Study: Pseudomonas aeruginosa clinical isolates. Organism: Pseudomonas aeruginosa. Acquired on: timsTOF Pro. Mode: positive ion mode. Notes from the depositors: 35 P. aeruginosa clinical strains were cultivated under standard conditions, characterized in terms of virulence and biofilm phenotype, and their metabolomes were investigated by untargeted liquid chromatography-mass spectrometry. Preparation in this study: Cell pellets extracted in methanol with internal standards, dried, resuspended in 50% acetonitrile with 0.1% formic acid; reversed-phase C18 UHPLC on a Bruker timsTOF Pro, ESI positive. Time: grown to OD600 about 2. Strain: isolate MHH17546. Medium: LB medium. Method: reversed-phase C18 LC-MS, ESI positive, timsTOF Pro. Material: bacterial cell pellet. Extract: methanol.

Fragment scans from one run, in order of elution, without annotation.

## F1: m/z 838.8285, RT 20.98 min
mass	intensity
80.9469	11
90.9774	100
101.0699	10
128.9553	7
129.9854	7
141.0871	7
156.9563	50
158.9644	29
184.8971	6
224.9416	8
226.9520	70
231.0594	5
242.9277	6
282.9015	7
292.9319	18
292.9459	13
294.9357	18
296.0094	6
358.9101	10
362.9275	44
366.8311	6
387.1847	8
407.1305	8
429.8946	7
430.9160	26
436.8567	5
488.7720	5
499.0528	7
564.8787	6
565.8589	7
570.8282	6
573.8654	5
578.8768	6
691.7739	8
807.0594	8
837.0393	6

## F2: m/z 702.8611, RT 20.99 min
mass	intensity
73.0472	5
89.0595	6
90.9769	49
156.9518	13
158.9629	17
170.9655	5
177.0675	5
181.1620	4
184.9850	4
224.9390	6
226.9521	100
227.0725	3
227.9560	8
252.9714	4
271.1199	4
292.9282	6
294.9237	4
294.9409	5
305.1703	4
317.9394	5
324.9831	4
360.9394	5
362.9274	5
374.2924	3
384.2504	4
428.8979	5
496.8914	4
520.5162	4
562.4908	4
647.0659	5
647.6226	4
648.0663	5
670.3978	5
670.9538	5
700.6666	6
700.9016	4

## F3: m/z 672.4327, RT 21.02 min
mass	intensity
73.0645	5
81.0195	6
82.9430	5
83.0481	12
90.9777	11
144.0749	8
144.0833	7
151.9691	6
156.9630	7
171.1026	6
185.1232	8
188.1018	5
210.1236	7
226.9512	12
228.1340	6
230.9327	6
231.0967	5
265.8614	5
271.0948	6
280.1560	8
282.1481	8
301.2087	9
344.2057	6
397.2184	5
400.8975	7
415.2348	5
602.7118	12
603.3713	6
605.9681	6
606.9037	7
617.3728	7
636.9004	7
648.0688	9
652.7140	7
670.6320	9
672.4312	100

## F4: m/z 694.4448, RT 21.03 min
mass	intensity
58.0367	2
67.0130	2
90.9765	6
101.0964	2
113.1387	2
142.9386	2
148.9832	2
149.0164	2
158.9651	5
162.0481	2
166.0889	2
216.9222	4
218.9207	2
224.9475	3
226.9517	15
228.9557	2
231.0258	2
269.2889	2
298.9218	2
301.2269	2
352.9030	3
355.9953	2
362.9248	4
422.8905	2
488.7480	2
496.8874	2
540.3447	2
555.8729	3
628.4059	4
628.9073	3
633.0622	2
647.0770	2
658.8475	2
658.9194	2
692.6994	2
694.4438	100

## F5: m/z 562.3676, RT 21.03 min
mass	intensity
59.0587	2
90.9764	2
102.0668	4
156.9531	5
158.1021	3
171.1039	2
174.1306	2
189.1647	3
199.1331	2
216.9268	3
222.9550	2
224.9451	3
226.9503	6
233.0962	3
267.9842	2
271.2286	3
292.9251	2
335.2531	3
348.2708	2
368.8906	2
380.2407	2
403.2372	3
405.9178	2
474.4033	3
483.8635	3
493.1780	2
504.3319	2
519.2835	2
539.8054	3
546.0937	3
551.3007	2
551.9662	3
553.0692	2
560.5140	3
562.3696	100

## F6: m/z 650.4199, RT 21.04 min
mass	intensity
88.0514	2
106.9504	4
125.0923	3
134.0899	3
142.9365	3
164.9189	3
166.0945	3
174.0936	3
175.0316	3
176.0661	2
176.9571	3
177.0680	3
184.8889	2
189.0720	4
194.1179	2
197.0850	2
216.9179	3
218.9189	2
222.9064	4
226.9505	8
233.1359	4
242.9246	6
245.2108	2
294.9370	2
308.9052	3
312.0422	3
321.2565	2
446.9052	2
447.8962	3
473.8192	3
584.3833	5
588.3607	3
603.3715	4
614.8867	4
648.6469	3
650.4196	100

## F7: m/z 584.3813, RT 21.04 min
mass	intensity
56.0487	2
71.0860	2
87.0428	1
90.9761	3
102.0711	3
106.9496	2
128.9542	1
133.0872	3
137.1336	2
144.0746	2
145.0800	2
176.0656	3
177.0488	2
177.1109	1
189.1019	1
214.1221	1
218.9236	2
229.1574	1
242.9284	3
252.9766	3
283.2343	2
287.1272	1
315.1891	1
331.1797	1
371.2296	1
385.2338	1
446.9185	2
499.0134	2
544.3380	2
560.0187	2
561.0131	1
574.2377	1
582.5179	1
584.3809	100

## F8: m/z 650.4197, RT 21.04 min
mass	intensity
73.0645	3
90.9767	4
107.9651	3
133.0883	3
140.0827	2
156.9555	2
158.9642	3
173.9310	2
174.1293	3
175.0363	2
216.9222	2
226.9503	7
229.1379	3
242.9299	8
310.9181	4
311.2228	3
312.0402	2
320.9612	4
321.1413	2
321.1779	3
328.8912	3
378.8961	5
444.9151	2
508.4099	3
514.3800	3
524.8260	3
534.2090	2
584.6268	2
585.3423	3
603.3837	2
603.7067	3
632.0522	3
632.3842	3
634.1273	3
648.6481	8
650.4196	100

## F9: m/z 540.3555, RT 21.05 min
mass	intensity
55.0542	3
59.0607	2
64.9768	4
71.0860	2
86.1028	2
89.0594	4
90.9759	1
133.0829	4
144.0774	2
174.1211	1
200.9530	3
204.1733	2
209.1105	2
210.0751	1
210.1162	2
215.0905	2
232.1319	2
241.2530	1
304.1400	3
347.1691	2
367.0322	2
393.2054	1
408.3645	2
411.3886	2
467.4341	1
480.6978	1
515.9949	2
529.1861	2
538.5341	5
540.3556	100

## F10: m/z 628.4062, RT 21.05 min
mass	intensity
82.9443	1
85.1004	3
87.0459	2
89.0635	1
123.1157	1
133.0867	1
134.0877	1
155.0683	2
156.9588	2
158.9626	2
166.0903	1
170.0854	1
174.1293	1
174.9651	2
188.0998	2
216.9194	1
219.0548	1
226.9684	1
281.0538	1
292.9273	1
294.9388	1
329.1009	1
351.2120	1
415.2498	1
422.8828	1
427.3159	1
439.3363	1
453.2453	1
544.0053	1
548.3630	1
562.3691	3
562.8631	2
603.0186	1
604.0455	1
626.5606	3
628.4057	100

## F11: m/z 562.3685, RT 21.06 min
mass	intensity
58.0432	1
81.0696	1
89.0619	1
90.9773	2
91.0647	3
112.0492	1
117.0875	1
125.1344	1
144.0784	1
156.9554	1
158.9687	1
186.9086	1
224.9409	3
253.1439	1
265.9709	1
292.9306	2
309.2800	1
373.2281	1
426.3542	1
427.2338	1
428.9107	1
442.7953	1
496.8291	1
524.4385	1
524.8589	1
533.2894	1
544.0123	1
552.8832	1
560.4256	1
560.4899	1
560.5206	3
562.3682	100

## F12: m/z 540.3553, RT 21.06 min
mass	intensity
45.0335	2
46.0352	1
64.9772	1
71.0852	1
80.0568	2
89.0591	2
97.1018	2
128.9533	1
133.0879	2
141.1619	1
142.0587	1
156.9536	1
165.1100	1
174.1274	1
175.1338	1
177.1160	1
188.1035	1
200.9522	2
205.0940	1
220.2075	1
226.9489	1
232.1396	1
235.8000	1
243.0598	1
261.1367	1
405.9205	1
474.3275	1
483.2408	1
527.2557	1
538.5358	1
540.3553	100

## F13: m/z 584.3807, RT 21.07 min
mass	intensity
71.0837	1
83.0123	1
89.0582	2
97.1030	1
106.9501	2
133.0846	1
144.9298	1
156.9567	1
175.0341	1
176.0665	2
177.0511	1
177.1122	2
181.0880	1
189.1113	2
226.1585	1
226.9528	2
232.9093	1
242.9246	2
283.1291	1
312.0360	2
356.2381	1
376.2102	1
377.2141	1
514.9918	1
544.0095	1
559.6779	1
582.5150	1
582.5899	1
584.3804	100

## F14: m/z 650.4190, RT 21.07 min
mass	intensity
90.9768	2
104.9921	2
106.9477	2
107.9679	3
133.0847	4
142.9369	3
161.1310	2
176.0644	2
184.9802	1
197.1361	2
203.0301	2
222.1423	2
226.9499	5
242.9203	4
243.9436	2
252.9735	3
255.9086	2
320.9645	1
379.2147	2
389.0958	2
395.2471	2
422.3242	1
470.2263	2
492.2811	2
562.8664	2
584.3783	3
584.4099	2
584.8783	2
595.4329	2
603.7037	2
614.8987	1
648.6423	4
650.4193	100

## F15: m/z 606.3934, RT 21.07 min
mass	intensity
64.9765	1
89.0490	1
96.9219	1
109.1013	1
129.9884	3
135.0037	1
140.9612	1
162.0513	1
188.1010	2
199.0086	1
200.1040	1
200.9554	3
216.9265	1
226.9538	3
260.1657	1
261.1657	1
277.1746	1
354.3131	1
387.2359	1
401.3009	1
425.0182	1
446.9147	1
518.3437	1
540.3651	2
540.8553	1
544.0241	1
559.3467	1
571.3533	1
578.6808	1
588.0330	1
604.5818	2
604.8859	1
606.3936	100

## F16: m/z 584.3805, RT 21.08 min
mass	intensity
58.0736	1
71.0847	1
87.0429	3
89.0602	4
90.9774	2
101.0756	2
133.0866	2
133.0993	1
142.9420	1
144.0779	2
155.1038	2
171.1045	2
174.1297	1
176.0644	2
184.9849	1
185.8882	1
186.9807	1
221.1368	1
226.9486	2
242.9319	2
242.9580	1
243.0044	2
243.9467	2
244.9255	2
265.1664	1
278.1560	1
320.9590	1
515.0025	1
582.4810	1
584.3818	100

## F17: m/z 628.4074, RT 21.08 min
mass	intensity
46.0337	1
71.0847	2
72.0903	1
80.9464	2
82.9427	1
86.1038	2
89.0618	2
90.9776	2
96.9224	1
97.1030	3
133.0871	3
156.9553	2
164.0303	1
164.9175	1
186.0733	1
191.0100	2
201.0499	2
207.0289	1
218.9189	2
223.0772	1
226.9569	4
243.1210	1
365.9975	1
383.9257	1
431.0885	1
435.2207	1
461.1730	1
492.1456	2
562.3676	3
585.8972	2
592.8667	1
604.3801	2
626.7009	2
628.4063	100

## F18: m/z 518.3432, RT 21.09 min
mass	intensity
57.0694	1
71.0863	1
80.9469	1
89.0594	2
90.0636	1
90.9761	1
101.0699	1
108.9471	1
111.1170	1
127.0347	1
133.0879	1
155.1780	1
156.9536	1
164.0104	1
169.1910	1
173.1147	1
174.9365	1
177.0494	1
177.1098	1
189.1056	2
199.0971	1
211.1289	1
246.9414	1
318.9511	1
326.9498	1
331.2333	1
488.7952	1
515.7114	1
516.4549	1
518.3425	100

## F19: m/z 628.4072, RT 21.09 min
mass	intensity
60.0445	3
80.9479	2
89.0580	2
90.9781	4
97.1026	2
106.9496	2
144.0793	2
156.9576	2
158.9680	2
159.0964	3
162.0513	2
166.0932	2
177.1117	3
201.0986	2
226.9513	3
271.1512	1
290.1654	2
294.9421	1
352.2567	2
355.9811	2
362.2827	2
458.3203	3
467.3631	2
507.2603	1
558.6823	4
562.3750	2
562.8728	2
563.3839	2
573.7007	2
574.0164	2
614.9680	2
626.3992	2
626.5623	3
626.6540	2
626.7064	3
628.4072	100

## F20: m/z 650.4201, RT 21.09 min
mass	intensity
70.0633	2
80.9468	2
90.9763	3
94.0263	2
106.9492	4
140.0414	3
156.9512	2
158.9627	3
165.1099	3
166.0903	2
171.0637	3
174.0499	2
175.0343	5
176.0745	3
182.0212	3
190.9209	2
195.0583	2
221.1710	3
224.9392	2
226.9520	8
242.9268	8
263.9789	2
267.0619	3
278.2162	3
435.2368	3
485.3511	2
531.9368	3
573.3593	3
573.6924	3
584.3799	5
584.8873	3
601.4561	2
603.3756	3
615.3783	4
639.9291	2
650.4184	100

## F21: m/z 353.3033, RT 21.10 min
mass	intensity
57.0714	3
61.0092	9
71.0839	2
80.9467	5
81.0182	42
82.0202	2
82.9447	4
86.0963	2
90.9770	14
94.0260	18
97.1037	4
99.0634	2
101.0417	5
113.0777	3
122.0578	2
123.0639	2
129.0755	4
131.0881	3
136.0679	2
148.9342	2
149.0164	2
150.0886	9
150.9582	2
158.9641	8
165.1116	13
166.1151	2
183.0435	2
192.1018	2
194.1159	28
195.1172	2
216.0991	2
218.0865	2
238.1061	3
257.1945	2
267.2529	2
353.3039	100

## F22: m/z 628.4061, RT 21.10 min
mass	intensity
58.0741	4
73.0444	2
89.0574	3
90.9754	7
101.0717	2
158.9677	5
165.1123	3
166.0933	5
184.9848	2
201.1704	2
214.1264	2
218.9160	2
222.0835	3
226.0783	2
226.9525	4
244.8965	3
292.9335	3
294.9475	2
307.2598	3
320.8123	2
352.8998	2
358.0394	2
415.2375	2
430.0840	2
441.2975	2
449.7361	2
467.3692	2
490.3481	2
562.3724	2
562.8688	2
563.8710	3
592.8820	2
595.3261	2
626.4268	3
626.5699	3
628.4061	100

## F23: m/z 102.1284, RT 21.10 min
mass	intensity
57.0688	7
58.0647	24
59.0600	21
60.0586	6
74.0957	18
102.1278	100

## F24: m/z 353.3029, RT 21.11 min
mass	intensity
59.0310	4
61.0097	10
69.0686	2
75.0259	4
77.0409	2
80.9469	8
81.0179	62
82.9450	5
85.0467	2
87.0241	2
90.9773	18
94.0260	11
99.0624	5
101.0409	2
108.0414	5
113.0770	4
115.0567	3
122.0574	3
123.0632	3
127.0938	3
136.0740	6
137.0815	2
150.0899	7
151.0934	4
156.9555	3
158.9640	7
165.1117	9
174.1294	1
194.1157	25
195.1182	3
196.1218	2
210.1118	2
218.9215	2
226.9491	1
226.9615	2
353.3038	100

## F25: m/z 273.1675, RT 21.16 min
mass	intensity
62.9818	15
146.0600	6
181.0856	12
186.0592	9
188.0698	8
273.1689	100

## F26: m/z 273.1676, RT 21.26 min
mass	intensity
73.0644	8
130.0664	6
141.1001	8
146.0616	7
159.0676	8
160.1127	7
162.0917	14
171.1184	7
186.0560	5
188.0712	6
189.1129	4
216.1640	10
273.1668	100

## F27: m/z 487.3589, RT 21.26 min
mass	intensity
80.9490	23
81.0189	9
83.0844	5
90.9757	23
95.0869	4
101.0703	13
108.0398	7
121.0998	9
156.9527	10
157.9583	5
158.9647	14
194.1173	4
197.9764	4
210.1116	7
216.9212	17
224.9473	6
226.9522	18
238.1031	9
267.1972	6
284.9012	7
296.0148	4
311.0789	6
346.2090	9
391.7389	8
460.4027	5
469.3571	4
485.2856	5
485.3672	5
485.8005	11
487.3612	100

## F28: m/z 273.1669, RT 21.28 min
mass	intensity
80.9517	10
104.0539	7
121.0644	5
121.1017	8
123.0795	10
124.0884	10
146.0595	15
147.0675	7
159.0668	10
160.0804	11
172.0711	10
175.0667	7
185.0835	5
188.0675	5
201.1127	6
273.1675	100

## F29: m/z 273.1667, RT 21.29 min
mass	intensity
68.0151	8
80.9470	20
90.9777	7
101.0740	6
105.0343	12
133.0519	7
146.0611	15
147.0687	6
151.1301	10
159.0632	5
172.0755	5
175.0638	9
205.0492	6
273.1677	100

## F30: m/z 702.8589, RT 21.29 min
mass	intensity
59.0479	4
73.0434	4
90.9772	60
101.0731	4
104.0101	6
135.0027	5
149.0234	4
156.9539	17
158.9637	15
159.1187	5
162.0501	4
162.9414	7
174.0919	3
191.1038	4
200.9565	3
226.9516	100
244.8864	3
250.9685	3
290.9206	3
292.9300	9
294.9380	5
295.9254	4
311.2535	3
360.9182	4
362.9287	13
370.2160	3
426.8936	3
431.1599	3
491.1544	3
496.8922	3
503.3084	6
517.3959	4
520.8771	3
700.6813	4
700.7436	3
701.1298	3

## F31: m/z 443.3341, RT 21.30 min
mass	intensity
81.0681	6
82.0728	6
104.9905	7
134.0957	8
156.9569	4
172.9271	7
175.0324	7
185.9863	5
211.1404	6
218.1885	6
234.1282	5
294.1293	9
297.1315	3
300.6840	6
304.2055	7
344.1178	5
357.3333	6
443.3333	100

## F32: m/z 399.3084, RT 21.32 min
mass	intensity
55.0531	7
71.0849	8
81.0190	22
94.0252	9
96.9222	12
108.0418	7
128.9554	5
173.0230	5
178.0264	4
194.1158	6
197.9756	8
199.0748	11
207.1166	6
208.0974	8
209.1159	7
210.1071	17
218.1013	7
270.0897	4
333.2794	5
351.1478	5
369.1980	9
399.3079	100

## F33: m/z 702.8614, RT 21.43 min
mass	intensity
89.0594	6
90.9767	46
91.9803	4
107.9644	5
128.9711	3
133.0862	4
139.0362	4
156.9547	6
156.9694	5
158.9642	12
162.9409	4
175.0358	3
177.1255	4
199.1327	4
224.1085	3
224.9429	7
226.9522	100
233.1797	3
239.1596	4
243.0260	3
271.0145	4
292.9317	17
294.9383	9
296.9990	4
358.2082	3
360.9160	4
362.0290	4
362.9267	3
363.9390	5
430.8988	4
432.9685	4
443.3112	4
503.3100	6
563.5013	3
570.3978	4
700.6665	11

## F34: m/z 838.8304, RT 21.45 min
mass	intensity
90.9764	75
109.1012	3
121.0655	5
132.0795	4
135.0020	9
142.9365	4
156.9534	14
158.9502	4
158.9640	16
165.1129	5
178.0973	4
184.9845	4
217.0931	4
218.9209	4
224.9410	11
226.9511	100
230.8879	3
270.1879	4
292.9322	6
294.9407	12
301.8935	4
309.1621	4
360.9120	4
362.9255	7
364.9346	4
379.0244	5
408.9028	4
430.9111	7
457.8449	6
496.8931	4
498.8976	5
499.9036	6
642.8701	4
647.1637	4
657.3635	4
805.5630	4

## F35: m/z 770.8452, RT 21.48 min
mass	intensity
83.0844	5
90.9768	69
99.0835	6
106.9535	9
156.9550	18
159.9699	5
162.0533	3
164.9818	4
175.1478	4
179.0037	6
195.0034	18
224.9428	13
226.9518	100
244.8931	3
247.1678	5
292.9310	14
294.9400	10
298.0252	9
306.9177	3
313.0402	5
336.9379	5
362.9218	6
369.0314	5
414.2066	4
430.9133	8
437.2340	5
546.8261	4
574.5264	4
577.5170	3
598.4861	4
627.4584	6
639.3265	4
727.6846	4
737.5209	6
738.9554	4
753.4951	4

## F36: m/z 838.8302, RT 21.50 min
mass	intensity
90.9766	73
91.9818	6
92.9806	6
95.0295	4
135.0074	11
156.9561	36
158.9652	13
162.0507	8
163.0563	7
164.9233	6
171.0637	6
189.1027	5
191.0253	7
194.1173	5
200.0426	6
226.9516	100
228.9578	6
292.9275	8
294.9323	8
294.9477	4
315.1815	5
336.1612	5
360.9161	14
362.9278	27
412.0749	7
418.8729	5
430.9187	15
485.1651	6
486.8647	6
498.9036	10
531.1386	5
556.8411	6
566.8782	5
640.8149	6
836.5795	6
837.1810	7

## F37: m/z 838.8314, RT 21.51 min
mass	intensity
90.9765	100
106.9507	3
135.0058	4
156.9539	33
157.9560	5
158.9645	14
162.0516	4
172.0347	5
174.1255	4
175.0320	4
191.1810	3
193.0450	6
204.0415	4
216.9261	4
224.9415	3
226.9528	44
227.0336	4
284.8352	4
290.9153	3
292.9285	10
294.9383	6
301.2057	5
313.0258	3
358.9035	5
360.9140	6
362.9207	12
363.9318	8
414.7779	5
430.9159	7
564.8878	4
591.9049	3
661.4996	4
702.4540	4
730.9095	4
836.6774	3
836.7253	5

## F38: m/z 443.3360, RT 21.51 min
mass	intensity
90.9772	5
101.0685	7
170.9690	13
172.9291	10
173.0166	4
198.9987	2
204.0877	6
214.9145	5
232.2088	3
237.1477	4
240.9197	7
307.1503	6
403.3572	5
443.3336	100

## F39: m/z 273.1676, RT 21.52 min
mass	intensity
82.9441	4
90.9760	4
93.0674	4
95.0507	6
120.0434	8
135.0042	7
146.0588	13
147.0006	7
149.0732	8
172.1184	5
173.0804	4
223.1172	5
273.1681	100

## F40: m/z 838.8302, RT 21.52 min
mass	intensity
80.9482	5
81.0696	3
90.9764	100
124.9383	4
129.9890	4
142.9385	8
156.9554	14
158.0943	4
158.9487	5
158.9637	15
158.9778	4
159.1005	4
163.0343	3
164.9227	3
226.9511	90
233.1152	5
244.0504	4
256.8804	3
260.9273	5
276.8978	5
292.9299	9
294.9402	9
296.9455	3
317.9896	3
356.2182	4
362.9272	21
364.9284	4
389.2005	4
422.8911	3
428.9082	9
430.9144	9
496.9023	4
504.8602	4
524.9237	3
632.8806	4
718.2711	4
